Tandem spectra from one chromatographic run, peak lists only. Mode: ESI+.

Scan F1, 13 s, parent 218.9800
84.9596 | 36
116.9880 | 9
134.9986 | 34
144.9830 | 6
153.0093 | 12
162.9935 | 36
172.9778 | 35
182.9609 | 10
190.9883 | 211
191.9891 | 33
200.9725 | 179
201.9737 | 32
218.9833 | 1000

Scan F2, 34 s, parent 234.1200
70.0652 | 55
74.0602 | 93
96.0443 | 43
117.8622 | 43
156.1020 | 60
176.0699 | 53
192.1216 | 55
216.1229 | 65
217.0975 | 90
234.1239 | 1000

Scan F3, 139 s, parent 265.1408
51.3435 | 53
52.5249 | 52
52.8426 | 52
58.0963 | 54
58.2468 | 61
61.4919 | 72
62.2693 | 60
66.5605 | 64
97.1888 | 71
113.5439 | 72
159.3217 | 70
204.1385 | 309
265.1400 | 1000

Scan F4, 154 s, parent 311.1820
84.0808 | 37
181.9549 | 31
263.1608 | 117
293.1708 | 121
311.1811 | 1000

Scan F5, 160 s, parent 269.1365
52.8954 | 52
86.9183 | 79
100.9129 | 80
110.0711 | 101
269.1342 | 1000

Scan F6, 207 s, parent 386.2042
52.0189 | 49
53.9194 | 50
68.9097 | 49
124.8915 | 54
386.2029 | 1000

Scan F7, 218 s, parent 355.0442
96.0600 | 32
178.0812 | 32
239.1182 | 81
343.1597 | 42
355.0448 | 1000

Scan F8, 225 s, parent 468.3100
87.9034 | 62
110.0712 | 684
112.8640 | 62
156.0765 | 1000
468.3047 | 982

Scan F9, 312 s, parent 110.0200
67.0545 | 114
72.9372 | 35
77.9987 | 110
81.0699 | 37
87.0040 | 1000
96.0092 | 108

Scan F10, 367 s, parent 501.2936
252.2235 | 67
307.8840 | 79
501.2928 | 1000

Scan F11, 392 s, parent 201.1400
57.0447 | 34
80.0422 | 37
93.9029 | 42
115.9988 | 45
117.9596 | 42
145.1004 | 75
159.1168 | 65
201.1385 | 1000

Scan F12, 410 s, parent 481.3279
88.9388 | 60
162.0328 | 60
244.2085 | 59
341.3037 | 107
481.3277 | 1000

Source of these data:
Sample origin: Rattus norvegicus
MS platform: Q Exactive
Setting: site MI
Method: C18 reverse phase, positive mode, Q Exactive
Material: cecum
Extract: 50% MeOH
Data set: CMI - SEED - Cecum Metabolomics
MassIVE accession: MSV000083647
